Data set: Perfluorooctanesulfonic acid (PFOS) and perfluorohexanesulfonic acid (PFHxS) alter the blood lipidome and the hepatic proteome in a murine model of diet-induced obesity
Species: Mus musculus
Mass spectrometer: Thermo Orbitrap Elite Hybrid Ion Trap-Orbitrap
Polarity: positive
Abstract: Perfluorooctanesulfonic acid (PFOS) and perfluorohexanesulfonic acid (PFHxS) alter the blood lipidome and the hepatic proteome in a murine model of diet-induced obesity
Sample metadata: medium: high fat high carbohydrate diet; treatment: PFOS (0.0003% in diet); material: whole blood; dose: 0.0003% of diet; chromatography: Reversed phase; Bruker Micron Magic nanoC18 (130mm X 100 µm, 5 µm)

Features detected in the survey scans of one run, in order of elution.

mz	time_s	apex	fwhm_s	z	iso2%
434.882	1154	4.1e3	7	-	-
452.870	1154	3.2e3	7	-	-
454.867	1154	2.7e3	8	-	-
456.864	1154	1.3e3	10	-	-
450.113	1154	6.4e2	46	-	-
896.797	1156	1.1e3	58	-	-
1183.732	1158	7.3e2	76	-	-
455.249	1159	2.2e3	14	-	-
472.275	1159	1.5e3	14	-	-
488.872	1161	9.1e2	71	-	-
357.152	1161	6.8e2	75	-	-
1280.745	1161	6.5e2	12	-	-
477.231	1162	3.1e3	14	1	-
576.844	1162	7.4e2	19	-	-
712.820	1162	6.0e2	65	-	-
492.301	1164	9.0e2	12	-	-
975.816	1164	7.9e2	33	-	-
1234.730	1168	7.1e2	54	-	-
652.869	1168	6.9e2	52	-	-
432.280	1171	6.4e3	13	1	-
415.254	1171	6.4e3	13	1	-
437.236	1171	4.8e3	13	1	-
428.891	1173	3.3e3	10	-	-
689.158	1177	7.5e2	55	-	-
617.137	1178	6.0e2	32	-	-
657.822	1180	6.0e2	17	-	-
374.102	1184	6.6e2	39	-	-
375.077	1184	6.5e2	9	-	-
890.780	1186	7.1e2	51	-	-
962.779	1186	6.8e2	15	-	-
797.797	1186	6.2e2	10	-	-
969.800	1186	6.2e2	45	-	-
702.787	1187	7.1e2	27	-	-
1376.721	1187	6.5e2	35	-	-
483.076	1189	2.2e3	7	-	-
557.094	1189	1.1e3	10	-	-
920.798	1190	9.2e2	51	-	-
951.779	1190	7.8e2	137	-	-
534.191	1190	7.1e2	24	-	-
646.852	1190	6.9e2	17	-	-
1004.887	1190	6.2e2	13	-	-
618.830	1192	1.1e3	59	-	-
681.939	1192	6.9e2	40	-	-
481.834	1193	6.3e2	51	-	-
431.917	1193	6.2e2	53	-	-
627.838	1195	2.1e3	7	2	-
446.259	1196	1.5e3	7	-	-
451.215	1196	1.3e3	10	-	-
469.329	1196	7.3e2	13	-	-
429.233	1196	7.1e2	10	-	-
452.870	1198	2.9e3	10	-	-
436.880	1198	1.1e3	26	-	-
456.864	1198	1.1e3	13	-	-
377.178	1198	8.3e2	19	-	-
522.114	1198	6.5e2	30	-	-
924.819	1199	7.3e2	54	-	-
375.126	1200	2.5e3	127	-	-
374.102	1202	7.7e2	9	-	-
572.969	1202	7.0e2	10	3	-
437.875	1202	7.0e2	23	-	-
471.096	1202	6.1e2	13	-	-
1280.743	1202	6.1e2	28	-	-
411.094	1203	1.3e3	10	-	-
817.211	1203	1.1e3	6	-	-
477.231	1203	1.1e3	7	-	-
424.897	1203	8.9e2	28	-	-
614.178	1203	6.5e2	22	-	-
425.251	1203	6.2e2	29	-	-
652.869	1205	6.3e2	27	-	-
428.891	1206	5.1e3	7	-	-
434.882	1206	3.6e3	16	-	-
567.892	1206	7.7e2	22	-	-
512.874	1209	8.9e2	24	-	-
1004.886	1209	7.3e2	33	-	-
395.062	1209	6.3e2	52	-	-
521.257	1211	6.6e3	12	1	-
499.275	1211	5.4e3	12	1	-
516.301	1211	4.0e3	16	1	-
536.328	1215	1.0e3	18	-	-
681.940	1215	6.7e2	19	-	-
711.822	1215	6.6e2	25	-	-
920.798	1215	6.2e2	18	-	-
992.852	1215	6.2e2	16	-	-
754.805	1218	1.1e3	27	-	-
782.827	1218	6.3e2	24	-	-
417.174	1220	1.2e3	40	-	-
817.212	1223	8.6e2	26	-	-
428.891	1228	6.6e3	10	-	-
452.870	1228	4.8e3	10	-	-
454.867	1228	3.9e3	10	-	-
450.873	1228	2.6e3	10	-	-
409.114	1232	6.8e2	33	-	-
690.159	1232	6.4e2	18	-	-
725.164	1232	6.3e2	18	-	-
353.157	1235	7.6e2	18	-	-
655.122	1235	6.9e2	65	-	-
527.069	1236	1.0e3	20	-	-
648.849	1238	1.1e3	19	-	-
1144.768	1238	8.3e2	74	-	-
379.916	1239	2.7e3	14	-	-
461.877	1239	1.0e3	37	-	-
573.850	1239	1.0e3	13	-	-
697.850	1239	9.0e2	15	-	-
352.897	1239	8.7e2	6	-	-
744.194	1239	7.0e2	33	-	-
896.797	1241	6.2e2	13	-	-
508.083	1241	6.1e2	25	-	-
356.073	1242	4.6e3	18	-	-
744.904	1242	1.4e3	9	2	-
473.259	1242	1.3e3	9	-	-
513.303	1242	1.2e3	6	-	-
428.204	1242	9.5e2	9	-	-
490.286	1244	2.1e3	9	-	-
495.241	1244	1.8e3	10	-	-
567.833	1247	6.9e2	17	-	-
476.003	1247	6.2e2	12	-	-
594.852	1248	1.8e3	7	-	-
675.922	1248	1.5e3	17	-	-
539.948	1248	1.4e3	7	-	-
424.897	1248	7.7e2	17	-	-
782.827	1248	6.8e2	18	-	-
941.856	1248	6.4e2	31	-	-
499.275	1251	1.3e3	10	-	-
516.301	1251	1.3e3	7	-	-
521.257	1251	1.3e3	7	-	-
597.152	1251	9.8e2	161	-	-
452.870	1252	3.7e3	25	-	-
580.354	1252	2.2e3	16	-	-
471.096	1252	1.0e3	37	-	-
585.309	1252	1.0e3	12	-	-
527.306	1252	9.9e2	7	-	-
412.209	1252	9.4e2	13	-	-
604.354	1255	9.3e2	11	-	-
415.158	1257	6.6e2	71	-	-
890.780	1257	6.6e2	36	-	-
703.866	1257	6.5e2	61	-	-
426.953	1261	1.5e3	55	-	-
389.112	1261	8.5e2	81	-	-
386.015	1264	2.6e3	17	-	-
417.056	1264	1.2e3	24	-	-
411.094	1264	1.0e3	22	-	-
438.239	1264	9.0e2	22	-	-
476.952	1264	6.5e2	14	-	-
576.844	1270	7.2e2	24	-	-
426.291	1270	7.1e2	11	-	-
420.319	1270	6.1e2	41	-	-
992.852	1276	8.3e2	19	-	-
788.844	1276	8.1e2	38	-	-
868.911	1279	1.3e3	32	-	-
1140.861	1279	7.4e2	40	-	-
860.805	1279	7.2e2	39	-	-
794.802	1279	7.2e2	12	-	-
403.305	1279	6.3e2	59	-	-
811.897	1280	1.0e3	29	-	-
549.871	1280	9.7e2	60	-	-
409.990	1280	7.2e2	9	-	-
609.207	1280	6.1e2	42	-	-
405.210	1282	1.6e3	90	-	-
356.089	1282	6.6e2	41	-	-
562.926	1282	6.0e2	16	-	-
947.872	1283	7.5e2	62	-	-
1240.746	1283	6.6e2	33	-	-
469.105	1284	7.6e2	23	-	-
534.191	1286	8.2e2	101	-	-
1004.886	1286	7.9e2	61	-	-
437.875	1286	7.5e2	19	-	-
652.869	1286	6.5e2	58	-	-
540.884	1286	6.2e2	68	-	-
517.285	1287	1.8e3	12	-	-
833.824	1287	8.3e2	42	-	-
1083.848	1287	7.9e2	23	-	-
869.802	1287	7.6e2	21	-	-
652.810	1287	6.9e2	27	3	-
352.981	1289	3.0e3	9	-	-
742.195	1289	2.7e3	17	1	29
534.312	1289	2.5e3	12	-	-
539.267	1289	2.2e3	10	-	-
624.380	1289	2.1e3	13	-	-
353.040	1289	1.7e3	13	-	-
565.283	1289	1.7e3	12	-	-
438.239	1289	1.2e3	76	-	-
760.220	1289	1.1e3	29	-	-
889.233	1289	1.1e3	18	-	-
433.089	1289	9.5e2	106	-	-
399.251	1289	7.5e2	68	-	-
571.333	1289	7.1e2	14	-	-
403.973	1289	6.7e2	30	-	-
520.333	1289	6.5e2	45	-	-
543.301	1293	1.7e3	13	-	-
428.205	1293	1.2e3	11	-	-
560.327	1293	1.1e3	14	-	-
1138.751	1293	6.7e2	48	-	-
453.344	1295	2.7e3	16	1	-
356.084	1295	2.3e3	113	-	-
726.920	1295	2.3e3	36	-	-
862.894	1295	1.5e3	51	-	-
675.922	1295	1.3e3	62	-	-
756.993	1295	1.1e3	55	-	-
754.805	1295	9.8e2	71	-	-
460.987	1295	8.3e2	44	-	-
998.869	1295	7.9e2	70	-	-
941.855	1295	6.7e2	18	-	-
1005.776	1295	6.6e2	27	-	-
376.899	1296	2.1e3	19	-	-
732.936	1296	2.0e3	33	-	-
590.945	1296	1.9e3	55	1	-
357.082	1296	1.7e3	86	-	-
817.914	1296	1.4e3	65	-	-
681.939	1296	1.3e3	38	-	-
522.941	1296	1.2e3	57	-	-
374.080	1296	1.0e3	106	-	-
488.872	1296	9.5e2	58	-	-
455.906	1296	9.1e2	21	-	-
697.850	1296	7.7e2	34	-	-
512.751	1296	7.2e2	10	-	-
856.878	1296	7.2e2	27	-	-
437.896	1296	6.5e2	20	-	-
561.875	1299	7.0e2	23	-	-
869.916	1299	6.9e2	11	-	-
591.881	1299	6.4e2	29	-	-
648.967	1300	9.4e2	33	-	-
497.013	1300	6.8e2	52	-	-
920.798	1300	6.0e2	20	-	-
506.975	1303	1.9e3	28	-	-
412.210	1313	2.0e3	20	-	-
727.925	1313	9.5e2	43	-	-
358.049	1313	8.5e2	64	-	-
377.017	1313	7.7e2	27	-	-
392.288	1314	2.8e3	102	-	-
379.091	1314	1.6e3	23	-	-
447.346	1314	1.4e3	56	-	-
433.888	1314	1.3e3	20	-	-
608.210	1314	8.8e2	76	-	-
470.332	1314	7.9e2	25	-	-
429.895	1314	7.8e2	19	-	-
403.125	1314	7.7e2	11	-	-
389.251	1314	7.4e2	71	-	-
517.159	1314	6.1e2	89	-	-
373.219	1314	6.1e2	72	-	-
454.970	1317	3.2e3	82	-	-
523.132	1317	2.5e3	155	-	-
491.010	1317	1.3e3	33	-	-
733.943	1317	1.1e3	43	-	-
784.942	1317	8.4e2	27	-	-
593.001	1317	7.4e2	42	-	-
395.304	1320	8.1e2	43	-	-
433.065	1320	6.4e2	35	-	-
371.315	1322	5.0e3	89	1	-
578.338	1322	3.4e3	17	-	-
561.312	1322	1.8e3	11	-	-
583.293	1322	1.8e3	17	-	-
541.159	1322	7.8e2	41	-	-
889.233	1323	4.4e3	13	1	-
579.122	1323	4.1e3	194	1	14
400.985	1323	3.6e3	73	1	-
411.094	1323	3.0e3	9	-	-
475.003	1323	2.2e3	19	1	-
725.164	1323	2.1e3	20	-	-
692.406	1323	1.4e3	11	-	-
621.018	1323	1.4e3	48	-	-
485.113	1323	1.3e3	16	-	-
668.406	1323	1.3e3	14	-	-
637.093	1323	1.1e3	33	-	-
596.962	1323	1.1e3	13	-	-
420.319	1323	7.5e2	75	-	-
508.101	1323	6.0e2	38	-	-
693.164	1326	2.3e3	11	-	-
1189.748	1326	8.4e2	21	-	-
588.856	1326	7.0e2	15	-	-
433.169	1326	6.4e2	16	-	-
521.256	1329	1.9e3	8	-	-
369.122	1329	1.9e3	126	-	-
671.182	1329	1.7e3	10	-	-
565.283	1329	1.6e3	13	-	-
456.864	1329	1.4e3	36	-	-
409.114	1329	1.2e3	81	-	-
450.113	1329	1.1e3	72	-	-
529.072	1329	1.1e3	39	-	-
361.032	1329	1.1e3	90	-	-
395.080	1329	9.9e2	91	-	-
579.314	1329	7.7e2	51	-	-
360.057	1329	7.3e2	30	-	-
352.238	1329	7.2e2	49	-	-
675.380	1329	7.0e2	11	-	-
399.005	1329	6.9e2	76	-	-
378.032	1329	6.2e2	39	-	-
441.298	1331	6.2e3	54	-	-
604.354	1331	3.6e3	10	1	-
587.327	1331	3.5e3	10	1	-
609.309	1331	2.5e3	12	-	-
469.329	1331	2.1e3	57	-	-
373.104	1331	2.0e3	125	-	-
358.070	1331	1.8e3	46	-	-
499.275	1331	1.7e3	8	-	-
459.172	1331	1.6e3	224	-	-
421.329	1331	1.4e3	54	-	-
654.125	1331	1.3e3	159	-	-
483.076	1331	1.3e3	83	-	-
543.301	1331	1.2e3	11	-	-
477.230	1331	1.2e3	15	-	-
367.992	1331	1.1e3	30	-	-
395.062	1331	1.1e3	56	-	-
448.099	1331	1.1e3	77	-	-
449.096	1331	8.7e2	91	-	-
425.058	1331	8.5e2	60	-	-
365.157	1331	6.4e2	52	-	-
535.188	1331	6.3e2	13	-	-
419.995	1331	6.2e2	65	3	-
815.214	1333	6.6e3	7	-	-
817.211	1333	3.3e3	7	-	-
395.168	1333	6.6e2	39	-	-
418.032	1334	1.8e3	58	-	-
382.044	1334	7.8e2	52	-	-
508.084	1334	7.8e2	33	-	-
395.048	1334	7.6e2	60	-	-
369.152	1334	7.0e2	46	-	-
525.288	1334	6.8e2	33	-	-
690.159	1334	6.5e2	63	-	-
444.141	1334	6.1e2	47	-	-
447.123	1336	6.9e3	136	-	-
419.011	1336	1.1e3	64	-	-
503.306	1336	6.9e2	13	-	-
698.255	1336	6.7e2	135	-	-
566.888	1338	3.4e3	15	-	-
449.121	1338	1.6e3	33	-	-
582.102	1338	1.3e3	65	-	-
363.022	1338	1.0e3	63	-	-
388.012	1338	9.4e2	54	-	-
417.040	1338	8.4e2	56	-	-
523.113	1338	7.3e2	33	-	-
437.236	1338	7.0e2	16	-	-
393.083	1339	5.8e3	60	-	-
359.064	1339	2.3e3	39	-	-
419.316	1339	2.2e3	86	-	-
442.301	1339	1.5e3	71	-	-
426.291	1339	1.1e3	67	-	-
492.052	1339	9.0e2	112	-	-
367.173	1339	8.9e2	63	-	-
490.322	1339	8.3e2	10	-	-
481.262	1339	8.0e2	12	-	-
433.047	1339	7.7e2	82	-	-
351.142	1339	7.5e2	80	-	-
375.078	1339	6.5e2	53	-	-
415.273	1341	1.4e3	46	-	-
387.015	1341	1.3e3	36	-	-
485.113	1341	1.2e3	6	-	-
471.096	1341	1.1e3	58	-	-
388.022	1341	1.1e3	46	-	-
389.112	1341	9.9e2	112	-	-
427.092	1341	8.6e2	13	-	-
370.012	1341	8.0e2	35	-	-
681.228	1341	8.0e2	86	-	-
360.898	1341	7.2e2	10	-	-
402.981	1341	6.8e2	15	-	-
434.082	1341	6.3e2	77	-	-
655.122	1342	1.0e3	116	-	-
756.993	1342	7.8e2	22	-	-
903.061	1342	7.2e2	10	-	-
402.964	1342	7.1e2	70	-	-
434.882	1344	5.7e3	13	-	-
452.870	1344	5.6e3	11	-	-
696.846	1344	4.1e3	15	-	-
454.867	1344	4.0e3	11	-	-
645.849	1344	3.7e3	13	-	-
838.837	1344	3.4e3	13	-	-
450.873	1344	2.7e3	11	-	-
436.879	1344	1.5e3	24	-	-
685.846	1344	1.4e3	58	-	-
497.013	1344	1.0e3	26	-	-
401.025	1344	7.2e2	22	-	-
443.141	1346	1.9e3	77	-	-
386.015	1348	7.0e3	13	-	-
353.040	1348	5.7e3	13	1	-
352.981	1348	5.6e3	13	1	-
431.091	1348	5.2e3	60	-	-
425.287	1348	4.6e3	57	-	-
359.058	1348	4.1e3	13	-	-
417.056	1348	3.7e3	13	-	-
369.012	1348	3.5e3	13	-	-
540.158	1348	2.2e3	66	-	-
350.987	1348	1.9e3	33	-	-
425.215	1348	1.7e3	77	-	-
607.210	1348	1.7e3	218	-	-
601.087	1348	1.6e3	58	1	-
358.061	1348	1.4e3	26	-	-
357.204	1348	1.4e3	19	-	-
375.095	1348	1.2e3	71	-	-
353.157	1348	1.2e3	36	-	-
476.199	1348	1.2e3	58	-	-
359.240	1348	1.1e3	60	-	-
385.235	1348	1.1e3	57	-	-
557.095	1348	1.0e3	73	-	-
363.133	1348	9.9e2	37	-	-
453.089	1348	7.2e2	31	-	-
367.136	1348	6.3e2	46	-	-
387.023	1349	5.3e3	49	-	-
486.043	1349	1.8e3	51	-	-
370.992	1349	1.4e3	52	-	-
413.057	1349	1.3e3	78	-	-
617.136	1349	1.1e3	57	-	-
